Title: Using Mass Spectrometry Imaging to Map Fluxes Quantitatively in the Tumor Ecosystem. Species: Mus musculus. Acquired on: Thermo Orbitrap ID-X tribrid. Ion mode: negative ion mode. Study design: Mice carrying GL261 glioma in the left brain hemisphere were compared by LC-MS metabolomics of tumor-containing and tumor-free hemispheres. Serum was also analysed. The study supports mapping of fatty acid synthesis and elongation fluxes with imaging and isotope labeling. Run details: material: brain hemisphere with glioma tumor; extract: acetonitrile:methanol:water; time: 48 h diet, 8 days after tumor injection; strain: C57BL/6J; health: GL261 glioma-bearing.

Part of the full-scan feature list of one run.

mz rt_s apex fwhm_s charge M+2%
73.029 405 2.3e4 7 - -
382.551 405 1.7e4 13 2 -
166.054 405 1.3e4 7 - -
154.947 405 1.1e4 22 - -
163.024 405 8.3e3 9 - -
75.962 405 7.9e3 11 - -
123.902 405 5.8e3 24 - -
118.918 405 4.2e3 18 - -
382.101 405 4.1e3 7 - -
237.056 405 3.3e3 9 - -
121.029 405 3.2e3 40 - -
115.040 405 2.9e3 13 - -
217.083 405 2.8e3 9 - -
135.030 405 2.3e3 9 - -
87.003 405 1.9e3 7 - -
172.010 405 1.6e3 7 - -
306.077 407 2.2e4 20 - -
207.051 407 2.1e4 13 - -
116.929 407 1.9e4 20 - -
112.052 407 1.8e4 20 - -
278.001 407 1.6e4 7 - -
174.957 407 1.4e4 34 - -
538.086 407 1.2e4 9 - -
401.007 407 1.2e4 9 - -
214.044 407 1.2e4 9 - -
235.954 407 1.2e4 9 - -
172.958 407 1.1e4 15 - -
300.049 407 1.0e4 13 - -
104.034 407 8.4e3 13 - -
305.996 407 6.5e3 7 - -
243.071 407 6.4e3 5 - -
205.035 407 5.9e3 11 - -
189.040 407 5.9e3 11 - -
388.014 407 5.8e3 7 - -
219.051 407 5.7e3 9 - -
345.011 407 5.4e3 9 - -
233.078 407 5.4e3 9 - -
647.066 407 4.8e3 7 - -
229.008 407 4.7e3 7 - -
140.012 407 4.0e3 9 - -
231.060 407 3.9e3 7 - -
341.073 407 3.9e3 7 - -
191.020 407 3.9e3 15 - -
229.083 407 3.8e3 7 - -
148.032 407 3.8e3 11 - -
138.028 407 3.6e3 11 - -
111.020 407 3.6e3 11 - -
179.056 407 3.5e3 13 - -
80.975 407 3.2e3 16 - -
248.984 407 2.8e3 5 - -
233.030 407 2.8e3 5 - -
152.996 407 2.8e3 9 - -
144.975 407 2.8e3 33 - -
404.105 407 2.6e3 9 - -
429.105 407 2.5e3 7 - -
272.883 407 2.3e3 9 - -
100.934 407 2.2e3 7 - -
170.997 407 2.2e3 13 - -
321.130 407 2.1e3 9 - -
232.925 407 2.1e3 13 - -
299.113 407 1.9e3 9 - -
165.041 407 1.8e3 11 - -
267.072 407 1.8e3 9 - -
106.040 407 1.6e3 13 - -
80.757 407 1.6e3 7 - -
230.022 407 1.6e3 13 - -
198.954 407 1.5e3 13 - -
191.056 407 1.4e3 13 - -
95.980 409 1.8e4 22 - -
274.105 409 1.8e4 9 1 -
116.045 409 1.1e4 9 - -
175.025 409 7.1e3 13 - -
134.017 409 7.0e3 7 - -
173.009 409 6.6e3 11 - -
293.176 409 5.4e3 13 1 -
99.926 409 5.3e3 11 - -
236.031 409 4.8e3 11 - -
99.020 409 4.3e3 13 - -
444.068 409 3.9e3 9 - -
130.087 409 3.6e3 30 - -
353.084 409 3.4e3 7 - -
92.025 409 3.4e3 13 - -
553.050 409 3.2e3 9 - -
96.985 409 2.9e3 31 - -
121.041 409 2.8e3 11 - -
144.028 409 2.3e3 7 - -
188.056 409 2.1e3 11 - -
448.157 409 1.6e3 7 - -
100.040 409 1.6e3 11 - -
217.035 409 1.5e3 7 - -
397.115 409 1.5e3 9 - -
255.082 409 1.5e3 7 - -
199.170 409 1.4e3 28 - -
93.001 411 2.1e4 24 - -
112.986 411 1.3e4 22 - -
211.001 411 1.2e4 11 - -
128.035 411 1.2e4 24 - -
174.088 411 6.6e3 6 - -
87.009 411 6.1e3 18 - -
100.986 411 4.5e3 33 - -
235.046 411 4.2e3 13 - -
203.067 411 3.4e3 11 - -
270.968 411 3.2e3 9 - -
328.981 411 2.9e3 7 - -
91.040 411 2.7e3 22 - -
166.015 411 2.5e3 9 - -
116.072 411 2.5e3 18 - -
702.159 411 2.1e3 7 - -
117.929 411 2.1e3 17 - -
75.009 413 2.7e4 9 - -
145.014 413 9.5e3 20 - -
428.027 413 8.9e3 11 - -
168.991 413 8.5e3 11 - -
307.115 413 6.3e3 11 - -
253.050 413 3.7e3 13 - -
306.980 413 3.1e3 7 - -
337.055 413 2.5e3 11 - -
247.082 413 2.5e3 13 - -
138.980 413 2.0e3 11 - -
258.039 414 2.8e3 11 - -
89.024 416 2.5e4 28 - -
559.065 416 1.3e4 11 1 -
154.996 416 1.1e4 11 - -
75.008 416 6.6e3 6 - -
580.049 416 4.1e3 9 - -
131.082 416 3.9e3 13 - -
133.008 416 3.4e3 11 - -
278.529 416 3.3e3 13 - -
171.041 416 2.6e3 7 - -
133.006 416 2.4e3 13 - -
72.993 416 1.8e3 11 - -
313.045 416 1.8e3 11 - -
289.018 416 1.7e3 7 - -
133.052 416 1.6e3 13 - -
133.004 416 1.5e3 11 - -
193.035 418 1.1e4 17 1 -
85.030 418 6.7e3 13 - -
75.962 418 6.0e3 7 - -
196.070 418 2.7e3 9 - -
175.092 418 2.6e3 11 - -
88.004 418 1.8e3 20 - -
132.556 418 1.4e3 11 - -
133.011 420 2.3e4 9 - -
232.940 420 8.8e3 13 - -
133.019 420 8.1e3 7 - -
133.019 420 7.7e3 11 - -
133.020 420 7.1e3 7 - -
123.946 420 6.5e3 13 - -
67.342 420 5.0e3 9 - -
133.022 420 4.0e3 7 - -
90.971 420 2.3e3 9 - -
87.045 420 1.6e3 18 - -
67.342 422 2.1e4 9 - -
101.024 422 2.1e4 24 - -
606.050 422 1.7e4 9 - -
92.022 422 5.3e3 11 - -
99.926 422 4.2e3 13 - -
67.454 422 3.0e3 9 - -
629.061 422 2.8e3 6 - -
125.900 422 2.0e3 13 - -
239.034 422 1.9e3 11 - -
67.342 424 2.2e4 7 - -
140.011 424 2.1e4 7 - -
112.052 424 1.8e4 8 - -
126.905 424 1.3e4 26 - -
173.016 424 1.2e4 7 - -
303.035 424 8.5e3 9 2 -
369.021 424 6.7e3 7 - -
243.028 424 6.7e3 11 - -
161.009 424 4.6e3 7 - -
257.115 424 4.1e3 13 - -
273.039 424 4.0e3 9 - -
267.073 424 3.6e3 9 - -
89.023 424 3.5e3 13 - -
92.025 424 2.9e3 13 - -
87.003 424 2.9e3 13 - -
233.078 424 2.3e3 7 - -
96.009 424 2.1e3 19 - -
96.960 424 2.0e3 13 - -
494.047 424 1.9e3 7 - -
341.109 424 1.7e3 24 - -
563.068 424 1.6e3 7 - -
239.017 424 1.6e3 11 - -
122.907 426 9.6e3 8 - -
613.142 426 9.4e3 13 1 -
347.029 426 8.2e3 8 - -
239.115 426 6.3e3 11 - -
314.880 426 5.8e3 6 - -
542.993 426 5.2e3 6 - -
394.846 426 2.9e3 6 - -
180.952 426 2.0e3 15 - -
328.938 426 2.0e3 8 - -
326.989 427 8.0e3 17 - -
98.974 427 7.4e3 9 - -
140.917 427 3.7e3 15 - -
158.925 429 2.7e4 6 - -
512.824 429 1.6e4 11 - -
292.918 429 1.4e4 6 - -
197.895 429 6.0e3 9 1 -
531.919 429 4.7e3 11 - -
292.915 429 4.3e3 9 - -
314.905 429 3.1e3 27 - -
198.918 429 2.7e3 8 - -
220.884 429 2.4e3 13 - -
272.934 429 2.4e3 15 - -
105.019 429 2.1e3 11 - -
159.965 429 2.1e3 8 - -
433.942 429 2.1e3 9 - -
629.893 429 2.0e3 9 - -
97.974 429 2.0e3 9 - -
194.937 429 1.6e3 13 - -
390.901 431 1.7e4 9 - -
610.803 431 1.2e4 11 - -
414.847 431 8.7e3 11 - -
346.055 431 4.5e3 19 1 -
219.978 431 4.4e3 9 - -
433.944 431 4.0e3 8 - -
78.962 431 3.4e3 9 - -
629.900 431 3.4e3 8 - -
488.875 431 3.2e3 9 - -
335.966 431 2.8e3 11 - -
586.857 431 2.8e3 9 - -
178.940 431 2.1e3 8 - -
96.974 431 2.1e3 13 - -
672.942 431 1.8e3 9 - -
78.962 431 1.8e3 13 - -
653.845 431 1.7e3 9 - -
78.963 431 1.7e3 13 - -
334.880 433 1.6e4 17 - -
524.002 433 1.2e4 11 1 -
523.997 433 1.2e4 11 1 -
196.893 433 9.9e3 13 - -
610.795 433 7.2e3 9 - -
346.057 433 6.7e3 13 1 -
130.999 433 6.3e3 9 - -
621.979 433 4.8e3 8 - -
118.951 433 4.2e3 21 - -
294.928 433 2.9e3 9 - -
78.964 433 2.5e3 13 - -
78.955 433 2.5e3 23 - -
555.867 433 2.2e3 13 - -
424.968 433 2.1e3 9 - -
178.884 433 2.1e3 8 - -
555.861 433 1.9e3 9 - -
198.893 433 1.8e3 15 - -
78.941 433 1.8e3 13 - -
534.804 433 1.6e3 11 - -
78.976 433 1.5e3 15 - -
229.012 435 2.7e4 21 1 -
163.025 435 1.1e4 8 - -
96.960 435 4.5e3 27 - -
412.883 435 3.9e3 15 - -
510.861 435 1.9e3 13 - -
322.045 437 2.4e4 11 1 -
161.045 437 5.4e3 8 - -
457.891 437 1.4e3 13 - -
333.060 439 1.5e4 9 - -
238.977 439 2.9e3 9 - -
133.006 439 1.8e3 9 - -
254.937 439 1.4e3 9 - -
254.914 441 2.2e4 21 - -
174.947 441 1.9e4 11 - -
236.903 441 1.8e4 23 - -
275.022 441 1.7e4 8 - -
230.991 441 7.2e3 13 - -
314.881 441 6.7e3 17 - -
274.026 441 4.2e3 8 - -
308.992 441 4.2e3 9 - -
198.918 441 3.6e3 11 - -
601.140 441 2.6e3 19 - -
121.029 441 2.4e3 15 - -
139.004 441 1.9e3 11 - -
296.869 441 1.9e3 9 - -
259.971 441 1.8e3 23 - -
336.887 441 1.8e3 15 - -
454.840 441 1.5e3 11 - -
297.955 441 1.4e3 32 - -
277.033 443 2.6e4 9 1 -
116.928 443 1.8e4 9 - -
115.002 443 1.7e4 11 - -
161.045 443 1.6e4 11 - -
71.014 443 1.5e4 7 - -
75.009 443 1.2e4 7 - -
112.986 443 1.1e4 13 - -
180.059 443 9.9e3 11 1 -
320.068 443 8.6e3 7 - -
88.040 443 8.1e3 11 - -
173.495 443 7.6e3 19 - -
87.009 443 6.9e3 19 - -
216.929 443 6.9e3 32 - -
201.038 443 4.8e3 11 - -
223.046 443 4.4e3 17 - -
72.993 443 3.8e3 9 - -
225.062 443 3.6e3 9 - -
357.000 443 3.4e3 11 - -
125.024 443 3.1e3 13 - -
156.936 443 3.1e3 17 - -
239.078 443 2.9e3 13 - -
146.993 443 2.6e3 9 - -
133.021 443 2.6e3 9 - -
203.067 443 2.5e3 8 - -
435.119 443 2.4e3 8 - -
133.003 443 2.4e3 9 - -
92.025 443 2.2e3 19 - -
74.991 443 2.2e3 27 - -
133.026 443 2.0e3 9 - -
367.105 443 2.0e3 8 - -
141.019 443 1.9e3 13 - -
99.009 443 1.8e3 7 - -
272.947 443 1.8e3 11 - -
232.940 443 1.6e3 7 - -
97.029 443 1.6e3 15 - -
154.996 443 1.4e3 9 - -
194.906 444 1.7e4 9 - -
179.054 444 1.6e4 17 - -
133.010 444 1.1e4 11 - -
95.980 444 1.0e4 15 - -
299.015 444 9.4e3 11 - -
149.009 444 6.2e3 6 - -
314.966 444 6.1e3 9 - -
560.141 444 4.9e3 13 - -
359.120 444 3.6e3 8 - -
278.982 444 3.5e3 9 - -
80.965 444 2.9e3 13 - -
356.862 444 2.6e3 19 - -
133.051 444 2.3e3 11 - -
113.024 444 1.8e3 25 - -
193.035 446 1.2e4 9 - -
174.041 446 1.1e4 8 1 -
189.051 446 7.9e3 8 1 -
99.926 446 6.5e3 9 - -
98.025 446 4.8e3 17 - -
261.038 446 3.1e3 11 - -
387.118 446 2.5e3 11 - -
274.872 446 2.0e3 21 - -
361.007 446 1.9e3 10 - -
235.992 446 1.5e3 13 - -
174.957 448 2.3e4 13 - -
253.057 448 2.0e4 10 1 -
205.035 448 1.2e4 13 - -
234.914 448 1.1e4 23 - -
236.988 448 6.4e3 10 - -
100.986 448 5.5e3 13 - -
146.046 448 5.4e3 10 - -
157.123 448 3.9e3 11 - -
117.928 448 3.6e3 10 - -
130.087 448 3.2e3 15 - -
77.970 448 3.0e3 11 - -
152.986 448 2.6e3 13 - -
144.975 448 2.5e3 13 - -
124.007 448 2.4e3 17 - -
116.959 448 1.4e3 8 - -
149.009 450 2.2e4 8 - -
134.047 450 1.4e4 8 1 -
112.985 450 1.3e4 8 - -
166.054 450 1.3e4 8 - -
242.052 450 5.9e3 10 - -
195.906 450 4.8e3 8 - -
312.891 450 4.3e3 23 - -
119.035 450 3.9e3 10 - -
132.030 450 3.8e3 21 - -
105.936 450 3.6e3 8 - -
276.895 450 3.6e3 19 - -
74.025 450 3.6e3 15 - -
145.062 450 3.5e3 12 - -
121.041 450 3.1e3 17 - -
347.040 450 2.4e3 10 - -
116.035 450 2.3e3 15 - -
136.033 450 2.3e3 27 - -
114.934 450 2.2e3 10 - -
130.051 450 2.1e3 32 - -
467.036 450 2.0e3 10 - -
80.975 450 2.0e3 38 - -
87.003 450 2.0e3 17 - -
115.040 450 1.7e3 17 - -
114.019 450 1.7e3 13 - -
111.009 450 1.6e3 15 - -
109.041 450 1.4e3 8 - -
93.001 452 2.7e4 17 - -
629.135 452 1.5e4 10 1 -
252.924 452 1.0e4 27 - -
96.977 452 9.4e3 19 - -
154.062 452 5.6e3 12 - -
503.162 452 5.6e3 10 1 -
272.883 452 4.8e3 39 - -
118.918 452 4.8e3 23 - -
93.000 452 4.3e3 33 - -
179.019 452 4.0e3 10 - -
178.051 452 3.8e3 12 - -
180.952 452 3.3e3 17 - -
387.010 452 3.0e3 10 - -
158.944 452 2.9e3 10 - -
91.040 452 2.7e3 12 - -
314.890 452 2.3e3 19 - -
341.109 452 2.1e3 19 - -
175.025 452 2.0e3 25 - -
260.125 452 1.7e3 12 - -
172.958 454 2.1e4 19 - -
535.038 454 8.3e3 10 - -
306.077 454 7.3e3 42 - -
